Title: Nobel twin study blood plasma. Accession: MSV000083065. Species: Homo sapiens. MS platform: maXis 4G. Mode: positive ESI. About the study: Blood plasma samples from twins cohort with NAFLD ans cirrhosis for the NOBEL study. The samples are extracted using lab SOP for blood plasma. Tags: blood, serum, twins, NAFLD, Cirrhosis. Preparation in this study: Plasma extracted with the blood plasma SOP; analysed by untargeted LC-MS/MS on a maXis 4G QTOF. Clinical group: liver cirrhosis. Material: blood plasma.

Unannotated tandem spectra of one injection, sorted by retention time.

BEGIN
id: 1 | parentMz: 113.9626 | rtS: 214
90.9489:20
100.9382:5
111.0195:18
113.9635:100
END

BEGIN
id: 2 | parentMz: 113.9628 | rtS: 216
90.9450:27
90.9951:12
97.0372:9
100.9409:13
113.9631:100
END

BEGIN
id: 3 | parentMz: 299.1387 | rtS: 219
85.1024:6
109.1004:6
195.0936:8
212.1302:6
225.1047:8
237.0999:7
240.1330:6
253.1339:6
257.1265:10
271.1412:14
285.1087:7
289.1579:6
297.2057:13
299.1396:100
END

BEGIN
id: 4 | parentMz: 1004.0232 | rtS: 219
80.9459:13
201.0473:12
206.9516:13
394.1780:15
451.9809:15
659.0443:13
680.8401:13
710.1693:16
731.2242:16
765.6190:13
814.7104:15
943.9854:100
944.9886:53
997.6777:14
END

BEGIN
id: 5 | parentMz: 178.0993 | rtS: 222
97.0109:13
100.1113:10
103.0210:12
106.0251:13
116.0031:15
121.0674:11
125.0948:13
134.0173:16
137.0494:15
149.0082:10
151.0807:14
153.9385:12
160.0398:11
178.0986:100
END

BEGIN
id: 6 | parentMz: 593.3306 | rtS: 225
164.0648:8
211.1233:14
225.1371:13
270.1347:7
271.1368:10
283.1425:7
285.1582:29
343.1624:94
344.1719:100
345.1747:18
468.2499:11
470.2579:8
591.3248:16
593.3346:65
END

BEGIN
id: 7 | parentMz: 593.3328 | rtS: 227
180.1004:4
211.1208:5
212.1250:5
283.1406:6
284.1497:4
285.1565:17
286.1663:4
343.1639:84
344.1711:65
345.1757:11
468.2462:12
469.2535:7
591.3209:34
593.3344:100
END

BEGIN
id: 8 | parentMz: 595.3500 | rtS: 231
124.0379:18
184.0740:36
233.0490:21
285.1637:38
327.1775:27
344.1744:23
345.1737:100
346.1825:17
470.2624:90
471.2679:34
489.7456:18
506.0162:18
593.3338:23
595.3518:100
END

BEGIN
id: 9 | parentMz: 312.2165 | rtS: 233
85.0272:46
145.1034:12
151.1061:13
156.0761:11
174.9994:14
181.1207:10
193.1207:14
195.0966:10
216.1328:10
231.0659:10
252.9621:11
257.1773:11
287.0724:15
312.2176:100
END

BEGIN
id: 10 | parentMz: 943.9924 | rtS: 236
81.0310:8
193.0228:12
239.1589:8
294.1559:8
337.1628:9
445.2182:10
500.8101:9
550.8322:8
554.1152:8
716.9808:8
725.8549:8
749.3425:9
851.8138:9
943.9906:100
END

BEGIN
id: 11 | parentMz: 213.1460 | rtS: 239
84.9574:6
115.9573:7
125.9834:14
131.9315:15
148.9741:7
152.0602:7
153.0192:11
155.1102:9
165.0081:7
165.0695:10
197.1281:6
197.8524:9
201.0733:8
213.1466:100
END

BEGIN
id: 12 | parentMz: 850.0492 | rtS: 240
183.1247:8
199.1068:8
245.9360:10
277.0978:11
319.9318:9
417.0396:8
484.7634:8
602.1127:9
703.9016:8
709.8463:8
808.0023:100
809.0181:23
809.9973:11
850.0412:48
END

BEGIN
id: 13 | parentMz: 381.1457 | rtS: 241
80.9438:9
125.0445:10
140.0479:10
154.9996:9
160.9934:13
177.0540:100
178.0548:16
202.9559:11
205.0967:9
217.0647:9
237.1073:9
253.0603:13
336.1495:11
381.1487:10
END

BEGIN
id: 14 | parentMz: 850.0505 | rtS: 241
105.1106:8
138.0494:11
164.9530:7
203.0831:7
227.9286:7
237.1051:8
527.0035:9
546.9569:7
551.3457:8
675.9620:8
786.9045:7
808.0068:100
844.2014:7
850.0481:42
END

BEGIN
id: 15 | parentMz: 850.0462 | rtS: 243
212.9137:12
218.1361:8
219.0825:8
245.9347:8
256.9585:8
258.9828:6
300.2392:7
319.9305:7
369.1504:6
405.6773:6
516.8792:6
518.1158:8
807.9995:100
808.9974:23
END

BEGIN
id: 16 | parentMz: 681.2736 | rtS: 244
146.0594:18
159.9971:13
229.0731:16
299.1385:78
301.1588:22
329.1178:14
376.0213:14
393.0209:20
429.1682:100
430.1669:14
456.2595:15
481.5356:14
659.0803:14
681.2761:15
END

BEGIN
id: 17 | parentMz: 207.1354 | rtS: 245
106.9941:9
107.0838:9
133.0623:9
136.8881:8
147.0008:12
164.0775:12
165.0047:7
167.0736:7
167.8901:6
174.0719:12
180.0821:6
189.0912:9
193.9916:9
207.1362:100
END

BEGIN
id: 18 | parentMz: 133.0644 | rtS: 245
86.0955:12
87.0991:7
90.9026:6
105.0678:17
113.9615:10
121.0369:6
122.0147:3
133.0643:100
END

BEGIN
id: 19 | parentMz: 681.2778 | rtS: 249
152.0676:8
174.0949:7
213.0936:7
225.0995:11
271.1407:21
285.1228:15
299.1406:100
300.1425:19
343.0246:7
362.9402:7
429.1604:59
430.1607:21
487.2809:8
649.2537:9
END

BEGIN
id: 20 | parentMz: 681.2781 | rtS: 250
211.1198:26
253.0922:17
261.1254:15
284.1167:18
299.1414:100
300.1452:21
369.1501:20
423.1492:15
429.1684:65
438.1877:15
482.1088:17
613.2399:15
637.1065:16
649.2657:20
END

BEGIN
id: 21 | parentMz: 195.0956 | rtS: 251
97.0988:24
99.0424:21
110.0693:21
135.0447:27
136.0705:27
138.0682:14
139.0705:34
152.9471:14
153.0683:32
154.9863:33
172.9734:29
175.1120:23
177.0790:27
195.0923:100
END

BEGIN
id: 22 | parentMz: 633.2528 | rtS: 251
220.8520:12
226.0960:14
241.1313:17
253.1013:19
270.1089:17
271.1093:14
272.1047:22
277.9579:13
345.1436:100
346.1447:26
367.0440:12
607.2555:13
631.2438:15
633.2533:72
END

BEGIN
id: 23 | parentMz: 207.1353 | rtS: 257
110.0595:13
121.1010:11
125.9919:15
128.9803:17
141.0639:14
149.0437:11
149.1162:14
150.0439:20
161.0163:13
165.0098:11
165.1272:13
180.0800:16
184.9877:12
207.1364:100
END

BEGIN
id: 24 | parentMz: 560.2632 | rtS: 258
85.0629:2
242.0031:3
504.2211:4
506.2323:2
512.2488:3
514.1300:3
523.2269:3
539.2417:3
542.2593:4
554.2404:8
557.2451:13
557.7706:4
558.2493:6
560.2621:100
END

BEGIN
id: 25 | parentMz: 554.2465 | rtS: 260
184.0741:3
380.2462:4
414.2886:4
484.2466:5
500.2171:19
502.2029:3
518.2281:12
520.2198:3
521.2690:4
536.2333:13
537.2385:11
538.2831:7
539.2824:6
554.2448:100
END

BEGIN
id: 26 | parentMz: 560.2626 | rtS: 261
147.1142:3
223.0939:3
254.1620:3
270.8464:3
271.1911:4
368.1260:4
378.2039:3
380.2271:3
426.1318:4
525.2418:4
542.2464:5
557.2422:10
558.2469:4
560.2645:100
END

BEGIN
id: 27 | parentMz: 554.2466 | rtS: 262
297.1016:9
389.1002:7
452.2735:7
458.1675:8
500.2172:21
501.2179:8
502.2496:7
517.1803:8
518.2200:22
536.2264:21
537.2338:16
538.2343:12
538.2762:10
554.2447:100
END

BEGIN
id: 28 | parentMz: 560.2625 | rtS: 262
126.0213:12
142.9396:8
227.1736:6
264.9144:8
270.9783:7
293.0831:7
319.2448:7
363.2498:7
373.1106:8
381.2632:7
480.2575:7
524.2311:7
557.2785:13
560.2644:100
END

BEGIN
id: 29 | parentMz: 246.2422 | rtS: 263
103.0582:13
106.0867:9
120.9872:9
124.0853:10
126.9891:9
127.0040:10
154.9988:14
169.1029:14
182.9746:8
189.1195:14
201.9901:11
203.0904:10
228.1049:9
246.2456:100
END

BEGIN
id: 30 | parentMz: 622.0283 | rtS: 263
184.0722:3
206.9662:3
245.9358:3
247.9316:5
248.9740:3
307.9593:3
413.9688:4
435.9726:3
475.9927:4
477.9906:4
540.0073:10
541.0224:4
558.0166:4
622.0301:100
END

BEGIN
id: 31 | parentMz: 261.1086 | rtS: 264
88.0760:4
119.0819:5
141.0922:5
149.0112:7
160.9912:5
194.9688:4
202.0845:10
205.0855:11
215.9808:5
237.9991:5
245.1148:7
258.1076:8
261.1105:100
END

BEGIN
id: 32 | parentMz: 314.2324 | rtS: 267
81.0686:2
85.0273:25
86.0320:2
94.0323:3
135.1172:3
144.0940:2
165.0898:2
201.0127:2
249.2690:2
255.1568:4
282.1529:2
292.9043:2
312.2220:2
314.2338:100
END

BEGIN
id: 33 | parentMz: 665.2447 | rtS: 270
182.8896:25
188.0718:40
205.0988:29
232.0858:21
233.0910:46
273.0886:31
315.1016:56
315.1324:80
316.1334:28
333.1104:100
356.9485:23
359.1221:22
423.0612:26
630.2672:24
END

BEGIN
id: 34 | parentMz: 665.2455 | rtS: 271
188.0671:32
198.0839:20
202.1130:23
205.1051:30
315.0941:67
315.1332:100
318.9115:20
333.1081:58
334.1160:38
363.1659:20
443.2096:21
486.2695:30
551.5432:20
647.2358:34
END

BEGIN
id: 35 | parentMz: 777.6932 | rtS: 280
86.0978:19
168.0587:16
176.1171:18
216.1348:14
231.0890:13
322.9541:14
323.9596:20
350.9230:14
371.4583:17
604.7838:21
622.4927:13
627.4683:13
731.6914:100
777.6989:58
END

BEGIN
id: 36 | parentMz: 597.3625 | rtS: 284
104.1048:100
131.1212:23
184.0731:85
240.1248:33
242.1723:25
504.2655:58
504.7624:27
505.2703:66
510.2850:40
511.2785:30
545.1534:25
558.2759:24
564.3167:34
582.3207:27
END

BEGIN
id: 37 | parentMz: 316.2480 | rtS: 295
85.0267:20
113.0183:7
128.9855:5
138.1383:5
144.0962:10
155.0022:7
161.1254:6
169.0820:9
190.1112:6
197.9434:7
223.0608:9
257.1777:11
282.1057:7
316.2511:100
END

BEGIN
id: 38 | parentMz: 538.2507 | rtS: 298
79.0525:10
162.0237:8
271.0062:9
479.2168:11
498.4846:21
502.2321:55
503.2230:18
504.2294:16
507.5000:25
520.2365:32
524.2395:10
528.5097:8
535.0341:9
538.2491:100
END

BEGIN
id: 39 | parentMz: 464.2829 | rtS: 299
81.0691:11
126.0212:25
149.1310:14
151.1134:11
161.1340:12
204.1484:14
215.1743:18
269.2422:10
277.1402:17
339.2706:10
343.1193:13
412.2850:11
445.2790:11
464.2867:100
END

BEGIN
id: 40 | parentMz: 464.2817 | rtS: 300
109.0284:13
117.0210:14
121.1003:14
126.0216:23
176.1446:20
187.1492:14
208.0630:20
227.1824:14
263.1252:13
296.1042:16
341.2264:13
362.1460:19
388.7402:13
464.2770:100
END

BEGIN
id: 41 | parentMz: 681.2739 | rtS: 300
102.0572:10
212.1275:15
225.1010:22
239.1150:11
271.1473:17
285.1250:36
299.1383:100
300.1408:28
329.1474:9
383.1610:10
429.1142:14
429.1701:93
430.1801:15
649.2520:9
END

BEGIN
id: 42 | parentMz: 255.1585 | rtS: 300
132.9658:4
138.9064:5
149.1365:7
151.1487:10
159.1033:5
167.1456:8
172.9579:4
175.1511:4
191.1467:6
195.1386:100
196.1404:8
231.0356:4
237.1523:6
255.1562:65
END

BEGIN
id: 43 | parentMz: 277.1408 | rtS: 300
148.9869:6
174.0498:11
193.0022:8
201.0159:6
201.0422:10
205.0772:8
211.0986:6
213.1563:9
215.1820:7
230.0007:7
248.8888:6
263.0679:8
275.1677:6
277.1416:100
END

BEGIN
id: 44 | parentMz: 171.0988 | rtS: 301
88.9517:15
111.9279:8
112.0799:11
128.0121:5
132.0006:9
143.0109:10
150.0110:6
153.0939:14
171.0996:100
END

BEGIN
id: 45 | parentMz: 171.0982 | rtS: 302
83.0477:8
98.9725:6
99.0805:9
115.0411:8
124.1220:4
125.0951:7
125.9856:7
126.0902:6
131.9248:5
131.9980:4
141.0680:8
153.1202:10
162.0969:3
171.1010:100
END

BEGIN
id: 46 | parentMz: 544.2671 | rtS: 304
109.1028:4
253.1216:7
288.0579:5
333.1183:5
358.2194:5
384.3213:4
393.0024:5
420.9916:6
498.4905:11
499.0022:4
507.4976:19
508.0272:6
508.2412:5
544.2689:100
END

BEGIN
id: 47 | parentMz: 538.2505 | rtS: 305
124.9975:4
184.0735:100
204.9728:5
209.0867:6
221.0278:5
498.4950:8
502.2305:19
503.2298:9
504.1977:4
518.3232:34
520.2406:21
521.2339:8
522.2971:5
538.2485:65
END

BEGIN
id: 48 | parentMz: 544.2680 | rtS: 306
181.0796:7
260.9151:6
291.2247:6
321.2532:6
339.0271:6
421.1599:7
456.2233:8
489.5847:6
498.4880:23
507.4568:6
507.5016:28
519.0145:7
538.2354:7
544.2652:100
END

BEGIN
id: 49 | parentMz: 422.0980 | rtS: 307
195.1039:9
230.0350:43
232.0327:15
258.0328:52
259.0266:13
260.0313:14
286.0258:100
287.0276:10
288.0252:19
314.0608:21
318.0569:23
320.0472:16
346.0876:11
422.1013:74
END

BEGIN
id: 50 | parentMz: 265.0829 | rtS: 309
152.0615:8
165.0694:11
167.0849:100
168.0862:10
265.0857:7
END

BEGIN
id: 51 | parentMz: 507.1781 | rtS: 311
104.1034:19
111.0565:6
117.9583:6
131.0728:8
152.0622:7
165.0719:18
167.0856:100
168.0904:14
184.0730:45
230.9909:7
264.1802:6
265.0837:50
283.0922:6
448.2905:13
END

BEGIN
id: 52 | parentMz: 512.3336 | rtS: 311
86.0952:3
104.1056:32
105.1099:5
125.0005:9
167.0848:2
184.0719:86
185.0735:4
186.0844:2
311.2568:3
494.3228:6
512.3358:100
END

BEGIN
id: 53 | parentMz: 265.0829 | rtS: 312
97.0668:9
116.9203:9
128.0616:11
139.0705:13
141.0771:16
152.0587:11
166.0734:10
167.0847:100
168.0863:20
173.0974:10
180.0479:12
187.0111:14
242.1377:17
262.1415:28
END

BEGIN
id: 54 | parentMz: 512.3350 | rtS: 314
104.1054:36
124.9999:8
184.0733:96
185.0718:4
237.0631:5
251.0128:4
337.1824:5
398.2093:4
431.0258:4
453.2017:5
494.3176:13
494.3600:6
509.5527:4
512.3355:100
END

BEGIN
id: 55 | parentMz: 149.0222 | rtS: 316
104.0075:10
121.0294:15
132.8838:10
149.0231:100
END

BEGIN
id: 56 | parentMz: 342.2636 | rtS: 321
81.0675:3
85.0268:50
115.0102:3
149.0195:3
162.1503:3
165.0743:2
181.0125:2
194.9531:3
221.1148:3
240.2321:19
261.1194:3
283.1967:6
315.1524:4
342.2645:100
END

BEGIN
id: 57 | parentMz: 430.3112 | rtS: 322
107.0845:30
133.0979:20
159.1160:22
173.1266:19
227.1424:27
235.1348:22
243.0505:20
245.0753:19
289.1412:22
308.8076:26
412.2832:30
413.2450:22
414.3158:26
430.3083:100
END

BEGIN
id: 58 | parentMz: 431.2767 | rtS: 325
77.0413:5
105.0685:3
119.0826:6
121.1030:3
194.0134:3
223.1001:3
287.0865:3
356.2679:3
373.2823:3
398.6644:4
412.2855:5
418.3570:3
429.2235:13
431.2787:100
END

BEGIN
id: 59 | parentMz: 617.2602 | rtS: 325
111.0839:22
297.1219:53
299.1372:23
313.1177:37
313.1543:25
315.1434:26
383.3326:21
413.9772:30
422.1809:21
477.9855:22
540.0059:37
599.2503:77
600.2565:67
617.2537:100
END

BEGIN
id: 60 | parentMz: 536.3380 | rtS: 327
104.1101:18
152.0576:6
165.0921:8
184.0725:100
194.1146:8
208.8640:6
209.0839:8
236.8905:8
339.2535:6
379.1473:8
395.4865:8
478.2525:8
518.3149:12
519.3228:17
END
